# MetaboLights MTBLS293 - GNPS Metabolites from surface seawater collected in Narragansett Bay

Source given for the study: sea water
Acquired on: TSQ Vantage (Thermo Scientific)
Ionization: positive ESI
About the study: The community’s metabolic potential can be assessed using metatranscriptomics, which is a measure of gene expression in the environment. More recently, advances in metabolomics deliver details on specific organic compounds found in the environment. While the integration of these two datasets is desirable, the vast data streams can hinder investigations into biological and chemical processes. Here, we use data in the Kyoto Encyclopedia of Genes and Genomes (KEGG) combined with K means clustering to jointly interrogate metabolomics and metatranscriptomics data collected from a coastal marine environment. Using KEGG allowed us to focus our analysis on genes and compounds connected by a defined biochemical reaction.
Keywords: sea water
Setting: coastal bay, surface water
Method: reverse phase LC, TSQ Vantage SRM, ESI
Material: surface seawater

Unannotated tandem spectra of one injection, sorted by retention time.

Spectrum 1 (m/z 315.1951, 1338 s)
m/z|Relative intensity
213.101|21
219.149|15
240.995|21
243.106|74
251.195|16
255.176|12
261.156|16
269.151|14
279.115|36
297.146|100

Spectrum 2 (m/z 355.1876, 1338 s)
m/z|Relative intensity
284.034|9
285.194|10
299.093|37
300.105|23
301.071|10
337.134|13
338.153|10
340.143|100
341.177|81
342.229|7

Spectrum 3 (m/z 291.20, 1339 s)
m/z|Relative intensity
149.030|19
161.005|7
189.162|6
209.133|7
227.169|9
231.069|30
235.006|6
237.127|6
255.244|23
273.189|100

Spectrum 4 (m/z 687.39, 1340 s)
m/z|Relative intensity
312.280|21
355.230|100
545.169|23
607.087|13
616.588|15
629.572|22
640.546|12
643.090|17
655.203|15
668.724|27

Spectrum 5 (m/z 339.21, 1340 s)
m/z|Relative intensity
207.033|100
243.226|5
251.068|7
269.075|28
291.250|53
293.304|16
296.995|5
303.044|11
309.230|84
321.159|39

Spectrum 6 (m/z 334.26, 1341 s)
m/z|Relative intensity
140.927|19
155.137|52
204.020|12
235.202|12
252.982|48
270.263|10
298.184|18
304.020|14
316.210|100
317.009|11

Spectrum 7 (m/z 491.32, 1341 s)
m/z|Relative intensity
321.118|18
393.146|15
411.032|77
419.296|30
448.165|14
455.454|22
459.159|14
472.775|100
473.484|23
482.270|28

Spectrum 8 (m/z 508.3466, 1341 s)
m/z|Relative intensity
221.157|12
310.821|8
311.355|15
329.147|100
363.316|14
421.157|10
465.784|7
473.301|8
490.137|20
491.189|19

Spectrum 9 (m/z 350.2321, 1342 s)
m/z|Relative intensity
266.018|16
277.287|100
309.249|67
310.255|35
315.121|23
316.261|43
319.245|23
332.376|23
333.194|98
334.133|39

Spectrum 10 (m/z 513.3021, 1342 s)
m/z|Relative intensity
184.899|49
292.900|36
329.141|32
444.353|34
451.237|37
455.189|33
477.005|83
490.469|66
495.060|100
496.316|33

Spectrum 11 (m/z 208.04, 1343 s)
m/z|Relative intensity
109.074|28
134.055|30
139.856|37
149.064|75
161.945|34
166.096|92
166.982|100
190.224|80
190.782|21
196.237|27

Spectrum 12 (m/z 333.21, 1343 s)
m/z|Relative intensity
139.088|8
155.134|7
203.192|11
209.201|5
221.097|7
248.902|5
255.321|5
279.185|9
297.191|47
315.161|100

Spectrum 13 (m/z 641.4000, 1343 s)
m/z|Relative intensity
267.134|60
305.290|65
311.797|53
348.233|45
563.330|57
581.409|50
595.079|84
612.163|75
618.496|48
623.102|100

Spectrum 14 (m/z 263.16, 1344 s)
m/z|Relative intensity
187.041|20
188.859|11
195.086|24
203.187|17
213.074|53
217.191|11
219.094|45
221.100|10
231.182|46
245.106|100

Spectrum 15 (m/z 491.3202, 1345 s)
m/z|Relative intensity
259.202|34
264.324|45
267.234|34
394.356|58
434.167|63
445.959|59
467.252|52
473.851|85
475.089|84
483.247|100

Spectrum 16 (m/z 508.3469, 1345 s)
m/z|Relative intensity
328.911|40
329.981|31
375.060|14
382.289|22
400.276|21
458.221|19
474.366|18
478.068|16
491.062|100
492.160|37

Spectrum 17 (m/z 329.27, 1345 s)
m/z|Relative intensity
189.135|8
199.107|12
219.152|23
237.271|76
248.917|29
249.851|11
255.108|57
279.344|11
283.108|16
311.222|100

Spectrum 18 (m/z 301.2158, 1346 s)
m/z|Relative intensity
159.020|10
173.050|17
187.086|14
199.177|11
201.122|11
237.127|32
241.189|19
255.143|37
265.223|56
283.204|100

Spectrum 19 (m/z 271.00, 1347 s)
m/z|Relative intensity
155.197|3
165.946|3
225.895|100
235.290|3
252.112|22
253.079|10

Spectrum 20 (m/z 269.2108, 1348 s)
m/z|Relative intensity
155.010|11
156.027|15
225.889|6
252.103|100

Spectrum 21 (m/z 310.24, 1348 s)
m/z|Relative intensity
140.116|15
166.045|7
232.263|7
233.097|99
250.269|21
251.144|31
268.254|100
269.154|9
292.137|58
294.016|7

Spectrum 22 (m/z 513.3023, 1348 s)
m/z|Relative intensity
250.202|13
299.195|10
300.161|13
398.062|28
409.902|22
425.007|44
453.527|13
455.430|16
468.143|100
496.442|59

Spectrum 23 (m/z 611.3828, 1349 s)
m/z|Relative intensity
210.963|33
307.053|100
380.956|30
479.419|62
489.204|19
542.648|20
551.280|55
564.653|29
575.117|27
593.233|89

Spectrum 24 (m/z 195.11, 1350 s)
m/z|Relative intensity
135.030|9
137.996|8
145.941|41
153.069|16
153.805|100
154.837|8
162.879|19
165.007|10
167.168|22
177.024|37

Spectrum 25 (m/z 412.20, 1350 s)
m/z|Relative intensity
281.273|16
307.154|15
351.345|19
352.334|23
354.178|13
370.096|100
370.945|31
379.351|21
394.082|39
395.950|23

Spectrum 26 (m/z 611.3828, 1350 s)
m/z|Relative intensity
307.216|55
366.270|44
384.250|35
463.069|51
473.197|34
480.117|100
497.229|54
513.247|34
593.640|35
594.417|64

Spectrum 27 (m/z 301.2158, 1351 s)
m/z|Relative intensity
173.040|28
237.137|39
238.150|36
241.082|32
255.111|37
256.119|24
265.200|58
266.162|58
283.161|98
284.155|100

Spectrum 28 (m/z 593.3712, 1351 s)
m/z|Relative intensity
275.177|4
307.206|26
325.147|18
465.275|6
479.211|100
546.941|3
549.198|4
556.872|4
574.510|4
575.288|86

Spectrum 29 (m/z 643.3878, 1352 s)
m/z|Relative intensity
258.985|11
373.260|36
375.050|19
391.114|100
432.181|11
459.247|37
558.061|29
558.618|10
607.236|21
625.093|99

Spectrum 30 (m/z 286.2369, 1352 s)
m/z|Relative intensity
117.978|12
156.056|16
174.206|17
218.261|12
243.096|14
244.281|13
258.252|15
264.830|36
268.200|71
268.980|100

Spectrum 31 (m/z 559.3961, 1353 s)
m/z|Relative intensity
291.186|100
292.160|74
525.364|5
543.517|4

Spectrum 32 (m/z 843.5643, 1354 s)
m/z|Relative intensity
575.254|45
576.297|100

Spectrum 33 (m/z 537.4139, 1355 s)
m/z|Relative intensity
233.195|98
269.075|58
329.346|56
405.413|50
439.377|47
484.286|100
519.444|53
520.412|56
525.112|65
528.120|46

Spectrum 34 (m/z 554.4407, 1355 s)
m/z|Relative intensity
286.064|61
355.245|41
420.896|59
457.196|48
473.409|100
482.070|71
495.252|75
505.128|68
508.253|73
536.353|90

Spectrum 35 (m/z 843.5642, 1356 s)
m/z|Relative intensity
575.334|37
576.315|100
577.338|66
577.853|4

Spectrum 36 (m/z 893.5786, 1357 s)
m/z|Relative intensity
284.117|7
373.359|38
575.262|100
647.774|56
832.363|32
835.156|34
854.959|9
874.788|71

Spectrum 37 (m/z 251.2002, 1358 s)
m/z|Relative intensity
94.929|15
108.962|16
113.020|13
121.062|11
122.980|14
134.964|14
155.009|81
205.114|26
215.249|27
233.144|100

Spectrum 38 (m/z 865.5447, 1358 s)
m/z|Relative intensity
597.354|100

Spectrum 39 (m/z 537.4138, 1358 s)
m/z|Relative intensity
297.163|50
299.177|64
409.267|49
456.500|47
479.385|47
481.125|57
502.310|83
520.052|70
521.296|92
527.356|100

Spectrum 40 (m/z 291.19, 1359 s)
m/z|Relative intensity
149.168|6
177.217|6
189.191|6
227.262|10
231.125|10
237.040|9
245.268|9
255.164|30
273.107|100
291.193|52

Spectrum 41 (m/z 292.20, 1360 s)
m/z|Relative intensity
169.115|5
206.229|4
219.112|100
221.113|7
245.242|4
265.290|4
271.035|6
273.283|7
274.076|22
278.246|4

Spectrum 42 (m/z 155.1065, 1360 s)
m/z|Relative intensity
80.876|9
82.898|20
84.953|9
92.899|9
94.915|27
98.883|50
108.944|33
110.940|14
112.945|100
137.021|10

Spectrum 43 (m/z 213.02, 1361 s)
m/z|Relative intensity
88.021|20
118.944|14
154.969|16
166.878|63
168.940|30
170.058|36
171.218|37
172.092|19
185.036|73
195.108|100

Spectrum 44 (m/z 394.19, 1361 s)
m/z|Relative intensity
270.153|8
299.302|12
312.069|23
314.232|13
352.940|16
358.236|16
361.344|11
362.094|9
366.326|9
376.100|100

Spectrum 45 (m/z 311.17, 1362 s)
m/z|Relative intensity
135.057|22
148.923|100
238.243|4
255.254|9
264.913|8
268.237|8
275.138|5
283.169|8
293.076|63
301.907|5

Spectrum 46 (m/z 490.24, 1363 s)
m/z|Relative intensity
291.259|30
326.176|36
356.975|43
384.455|26
408.230|100
453.359|36
454.014|36
471.538|73
472.221|87
472.906|57

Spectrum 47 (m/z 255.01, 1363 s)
m/z|Relative intensity
87.941|100
130.075|15
197.102|14
197.987|10
198.888|14
213.017|11
225.219|15
227.080|11
236.270|10
237.137|83

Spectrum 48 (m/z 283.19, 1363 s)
m/z|Relative intensity
135.161|10
195.074|7
197.142|19
208.992|74
213.160|11
223.048|16
239.279|7
241.042|11
255.205|8
265.186|100

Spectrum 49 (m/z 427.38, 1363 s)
m/z|Relative intensity
128.945|22
140.972|9
268.929|100
287.060|57
293.249|7
315.284|8
380.903|7
390.961|9
408.840|7
409.371|11

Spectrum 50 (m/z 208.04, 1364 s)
m/z|Relative intensity
135.842|30
138.028|38
148.011|42
148.964|100
166.023|26
166.925|74
180.106|31
187.109|67
188.163|38
189.943|76

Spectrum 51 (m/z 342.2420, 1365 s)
m/z|Relative intensity
157.091|12
164.111|12
183.139|10
242.255|8
282.257|10
296.340|13
297.057|16
301.314|26
324.275|100
325.186|13

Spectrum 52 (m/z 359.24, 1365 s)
m/z|Relative intensity
245.244|13
251.051|14
278.099|9
299.216|21
302.355|9
308.185|10
317.983|25
329.218|8
340.354|11
341.156|100

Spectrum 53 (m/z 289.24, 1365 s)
m/z|Relative intensity
159.128|19
189.212|17
221.015|25
229.199|18
231.252|13
233.020|12
243.101|15
253.043|33
270.246|13
271.120|100

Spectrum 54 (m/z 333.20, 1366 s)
m/z|Relative intensity
175.030|13
194.979|7
199.027|9
203.085|18
261.032|12
279.137|11
281.107|7
297.179|36
301.233|9
315.237|100

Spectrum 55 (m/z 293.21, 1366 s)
m/z|Relative intensity
149.009|5
162.998|5
201.008|6
219.142|22
220.216|11
251.103|5
251.981|6
257.223|9
261.145|8
275.236|100

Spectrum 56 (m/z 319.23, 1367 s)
m/z|Relative intensity
119.147|5
173.148|6
183.114|6
191.206|6
199.024|9
265.230|8
273.173|30
283.171|12
301.139|100
309.813|6

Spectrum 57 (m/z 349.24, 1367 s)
m/z|Relative intensity
173.191|12
221.191|13
239.128|26
257.185|72
275.152|16
299.137|14
307.106|11
313.135|30
317.266|35
331.256|100

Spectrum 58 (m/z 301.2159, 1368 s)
m/z|Relative intensity
173.058|20
187.174|10
199.123|11
201.147|10
223.082|9
237.258|22
241.115|17
255.255|29
265.214|53
283.142|100

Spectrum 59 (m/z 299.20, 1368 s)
m/z|Relative intensity
171.126|9
184.996|8
199.187|11
215.048|10
229.193|9
239.232|10
253.104|14
263.130|35
270.930|8
281.146|100

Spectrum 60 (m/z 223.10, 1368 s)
m/z|Relative intensity
112.967|5
121.034|5
135.079|5
141.006|56
163.177|5
176.962|100
181.014|9
187.117|4
195.112|5
205.161|14

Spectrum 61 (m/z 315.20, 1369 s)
m/z|Relative intensity
185.107|19
187.170|42
199.238|10
201.171|13
233.281|9
241.174|16
269.257|13
279.095|8
283.002|8
297.031|100

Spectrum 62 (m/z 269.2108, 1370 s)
m/z|Relative intensity
155.047|21
156.036|29
252.110|100

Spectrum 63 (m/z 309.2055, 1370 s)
m/z|Relative intensity
263.296|3
291.149|90
292.183|10
309.205|100

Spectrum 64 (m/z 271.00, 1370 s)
m/z|Relative intensity
155.056|14
156.035|19
157.048|6
213.977|3
215.242|5
225.874|100
230.073|4
252.097|53
253.146|36

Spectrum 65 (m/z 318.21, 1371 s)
m/z|Relative intensity
184.138|9
188.179|10
244.189|18
245.181|12
246.062|13
264.316|17
282.070|37
299.096|9
300.239|100
300.998|10

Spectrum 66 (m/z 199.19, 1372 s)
m/z|Relative intensity
82.940|9
97.100|13
98.028|8
107.857|8
122.013|7
153.091|9
157.047|11
163.011|9
178.127|11
181.074|100

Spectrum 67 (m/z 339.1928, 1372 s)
m/z|Relative intensity
196.146|26
205.180|42
254.989|16
256.222|56
257.309|25
271.104|22
302.957|19
307.210|46
321.246|100
324.234|26

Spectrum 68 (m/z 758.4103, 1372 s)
m/z|Relative intensity
264.758|16
298.837|28
334.276|100
366.202|23
562.013|42
590.222|27
697.511|27
722.285|27
723.101|33
733.485|23

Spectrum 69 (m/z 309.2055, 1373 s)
m/z|Relative intensity
291.242|37
292.167|100

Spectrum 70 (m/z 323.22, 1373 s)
m/z|Relative intensity
213.087|7
231.015|8
235.232|7
251.183|6
268.146|5
279.310|8
291.175|100
292.328|5
295.183|35
305.134|37

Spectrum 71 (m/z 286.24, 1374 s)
m/z|Relative intensity
156.077|21
173.967|17
212.155|19
240.246|56
244.172|11
247.992|13
251.095|10
268.163|100
269.225|23
270.936|12

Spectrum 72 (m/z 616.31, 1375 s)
m/z|Relative intensity
347.324|46
348.118|100
481.054|34
506.902|42
556.938|29
570.125|32
588.219|32
597.987|53
598.686|58
599.462|41

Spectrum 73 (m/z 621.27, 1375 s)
m/z|Relative intensity
328.950|26
353.338|28
380.372|25
538.945|27
561.301|50
572.710|36
592.959|44
602.054|100
602.672|57
603.370|57

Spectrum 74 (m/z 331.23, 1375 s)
m/z|Relative intensity
168.995|12
217.083|9
237.109|15
239.038|14
249.138|9
271.302|9
281.320|37
295.167|10
299.130|77
313.111|100

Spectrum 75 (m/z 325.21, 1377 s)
m/z|Relative intensity
251.066|6
268.083|24
269.165|100
289.213|4
307.172|16

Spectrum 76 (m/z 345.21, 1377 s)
m/z|Relative intensity
149.105|12
183.150|12
227.070|30
285.111|100
301.309|18
303.175|17
310.362|18
317.110|42
327.151|57
333.036|16

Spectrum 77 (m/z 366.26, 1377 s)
m/z|Relative intensity
191.103|13
277.823|18
281.323|10
284.315|24
299.193|13
307.282|15
313.366|23
324.883|16
331.215|100
348.100|38

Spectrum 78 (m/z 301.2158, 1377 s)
m/z|Relative intensity
159.115|22
173.942|26
199.208|22
242.251|23
246.154|16
256.092|44
265.221|34
266.159|58
283.289|60
284.112|100

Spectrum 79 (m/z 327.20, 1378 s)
m/z|Relative intensity
215.081|11
229.115|11
232.970|21
250.797|13
277.292|11
280.979|15
285.889|13
291.162|20
295.109|74
309.351|100

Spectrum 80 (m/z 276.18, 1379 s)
m/z|Relative intensity
169.851|70
175.201|13
194.136|38
215.997|21
220.125|19
234.157|13
235.173|100
248.114|24
255.219|33
258.034|83

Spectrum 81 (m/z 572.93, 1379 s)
m/z|Relative intensity
221.141|11
316.893|43
317.909|12
318.881|100
394.734|10
436.692|17
536.702|27
554.507|32
555.081|78
563.728|31

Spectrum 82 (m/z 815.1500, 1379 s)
m/z|Relative intensity
451.428|29
472.023|64
621.116|20
717.016|97
733.386|11
768.883|62
778.499|100
779.112|17

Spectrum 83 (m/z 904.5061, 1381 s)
m/z|Relative intensity
316.245|100
341.117|7
376.100|90
524.254|15
584.207|18
602.392|60
780.865|19
861.095|29
885.890|15
886.519|39

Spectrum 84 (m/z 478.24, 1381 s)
m/z|Relative intensity
206.056|39
289.326|26
309.143|21
362.333|18
398.214|53
433.506|26
443.285|18
459.860|32
460.440|37
468.819|100

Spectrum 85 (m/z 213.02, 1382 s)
m/z|Relative intensity
87.974|11
118.946|14
157.158|15
166.869|33
170.096|21
171.018|27
171.907|20
177.080|15
185.191|36
195.143|100

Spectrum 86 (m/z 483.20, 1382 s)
m/z|Relative intensity
220.950|18
306.163|19
382.315|22
385.196|41
403.217|62
423.322|27
437.029|29
447.316|32
464.320|56
465.158|100

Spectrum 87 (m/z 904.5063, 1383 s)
m/z|Relative intensity
316.234|55
376.206|100
395.297|29
584.492|43
591.079|13
602.239|21
603.342|19
611.081|27
823.117|19
887.202|67

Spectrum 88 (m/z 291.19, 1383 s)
m/z|Relative intensity
161.189|18
165.211|11
177.171|12
197.153|13
207.010|16
231.179|20
235.077|12
249.720|11
270.310|11
273.041|100

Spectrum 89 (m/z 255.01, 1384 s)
m/z|Relative intensity
87.874|100
149.056|5
171.190|5
195.035|5
213.072|9
219.196|7
224.079|7
236.082|7
237.115|40
238.040|7

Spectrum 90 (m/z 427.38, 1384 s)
m/z|Relative intensity
128.954|57
269.040|100
286.993|51
315.006|25
381.104|16
385.347|15
389.197|21
391.275|18
399.087|14
409.315|54

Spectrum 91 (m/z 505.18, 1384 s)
m/z|Relative intensity
287.139|20
307.262|3
319.031|15
324.313|3
353.392|5
385.209|100
469.094|6
473.277|5
487.108|7
488.283|5

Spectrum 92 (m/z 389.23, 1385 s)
m/z|Relative intensity
161.102|11
174.098|10
189.036|100
319.161|9
329.052|7
343.171|6
346.046|7
371.180|27
372.007|8
374.148|6

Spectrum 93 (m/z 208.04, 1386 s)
m/z|Relative intensity
97.127|45
119.054|13
149.156|59
149.807|14
165.020|51
166.101|57
167.051|28
180.146|32
189.879|100
190.878|13

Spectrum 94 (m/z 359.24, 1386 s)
m/z|Relative intensity
184.914|5
245.081|10
279.267|7
291.200|8
299.076|38
305.072|5
317.889|19
323.223|17
329.040|7
341.200|100

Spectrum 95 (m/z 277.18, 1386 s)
m/z|Relative intensity
135.089|17
161.096|16
171.175|16
185.121|17
201.109|14
221.092|25
227.034|100
235.094|41
245.197|94
259.142|92

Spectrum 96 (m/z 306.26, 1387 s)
m/z|Relative intensity
145.091|7
198.892|3
265.008|20
288.069|16
288.944|100

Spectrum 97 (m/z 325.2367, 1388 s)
m/z|Relative intensity
215.119|26
216.245|16
228.070|12
229.193|16
232.986|52
234.176|87
269.103|23
270.168|31
298.083|11
308.164|100

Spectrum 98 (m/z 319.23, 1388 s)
m/z|Relative intensity
139.059|8
193.199|11
233.141|15
239.039|7
251.167|10
273.141|24
275.217|8
287.155|31
291.059|10
301.198|100

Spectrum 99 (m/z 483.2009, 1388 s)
m/z|Relative intensity
261.181|5
273.009|7
309.146|4
386.332|16
401.485|4
430.892|4
448.048|11
466.277|8
467.225|100
475.372|8

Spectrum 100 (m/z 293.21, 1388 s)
m/z|Relative intensity
132.998|7
219.032|11
237.129|6
239.151|6
247.145|8
251.108|14
257.232|11
265.186|7
275.144|100
276.225|6

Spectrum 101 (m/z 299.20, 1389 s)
m/z|Relative intensity
171.133|11
185.200|19
215.081|16
225.150|12
229.046|39
239.211|22
253.079|26
263.083|40
271.147|27
281.178|100

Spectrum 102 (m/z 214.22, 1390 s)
m/z|Relative intensity
130.045|100
158.063|20
172.902|12
196.094|9

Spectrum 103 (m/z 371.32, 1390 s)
m/z|Relative intensity
128.928|21
146.996|32
240.959|22
258.990|100
273.070|31
290.231|9
311.151|10
316.934|9
325.178|8
353.140|29

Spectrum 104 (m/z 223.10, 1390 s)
m/z|Relative intensity
140.990|23
167.122|5
177.067|100
181.968|4
193.094|3
195.224|4
202.160|5
205.093|19
207.156|16
208.186|7

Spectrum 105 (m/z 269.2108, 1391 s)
m/z|Relative intensity
154.955|20
156.090|29
225.861|15
252.082|100

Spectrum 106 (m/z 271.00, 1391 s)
m/z|Relative intensity
155.106|5
155.984|5
214.144|4
225.902|100
252.083|10
253.116|13

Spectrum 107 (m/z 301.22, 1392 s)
m/z|Relative intensity
167.191|9
173.050|12
187.054|11
195.197|13
199.178|13
241.095|18
245.259|9
255.172|29
265.323|33
283.153|100

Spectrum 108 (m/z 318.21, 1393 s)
m/z|Relative intensity
185.984|6
204.231|7
206.124|9
212.023|6
229.097|11
230.033|23
254.197|15
264.161|20
282.166|31
300.193|100

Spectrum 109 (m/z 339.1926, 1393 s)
m/z|Relative intensity
173.095|11
229.166|19
233.006|17
247.276|16
256.176|42
257.302|16
282.958|11
321.306|100
324.262|25
339.194|36

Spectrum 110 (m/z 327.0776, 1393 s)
m/z|Relative intensity
154.055|20
214.944|89
215.949|100
229.074|52
230.190|61
232.999|76
234.008|92
252.028|33
309.385|42
310.239|43

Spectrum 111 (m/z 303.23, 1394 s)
m/z|Relative intensity
159.093|30
161.054|38
173.097|40
185.167|20
187.050|28
197.022|15
257.275|21
261.895|19
267.292|29
285.269|100

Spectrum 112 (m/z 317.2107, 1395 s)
m/z|Relative intensity
185.098|11
187.102|9
203.091|10
205.129|14
211.013|8
229.058|40
253.156|8
263.112|14
281.162|32
299.153|100

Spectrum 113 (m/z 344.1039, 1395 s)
m/z|Relative intensity
307.165|4
325.253|12
326.135|10
327.094|100

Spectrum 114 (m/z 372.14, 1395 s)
m/z|Relative intensity
128.981|39
147.017|22
259.002|100
273.192|18
277.223|18
298.139|24
299.270|23
327.008|98
330.288|19
354.232|48

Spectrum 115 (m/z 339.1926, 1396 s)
m/z|Relative intensity
186.217|24
189.997|23
209.111|25
228.168|20
244.261|20
251.167|42
280.945|51
321.324|56
322.055|100
322.968|56

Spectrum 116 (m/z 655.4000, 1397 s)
m/z|Relative intensity
219.084|9
322.186|7
329.218|6
339.190|100
508.815|24
514.374|11
573.703|5
595.337|5
611.402|6
637.142|14

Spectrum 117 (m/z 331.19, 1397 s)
m/z|Relative intensity
233.137|5
237.088|9
253.071|14
281.116|8
289.130|7
294.124|5
295.175|12
299.190|32
303.069|6
313.030|100

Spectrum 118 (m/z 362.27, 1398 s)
m/z|Relative intensity
247.293|6
280.308|8
288.969|20
305.239|8
317.041|100
321.036|9
326.300|13
344.142|23
345.001|12
347.931|7
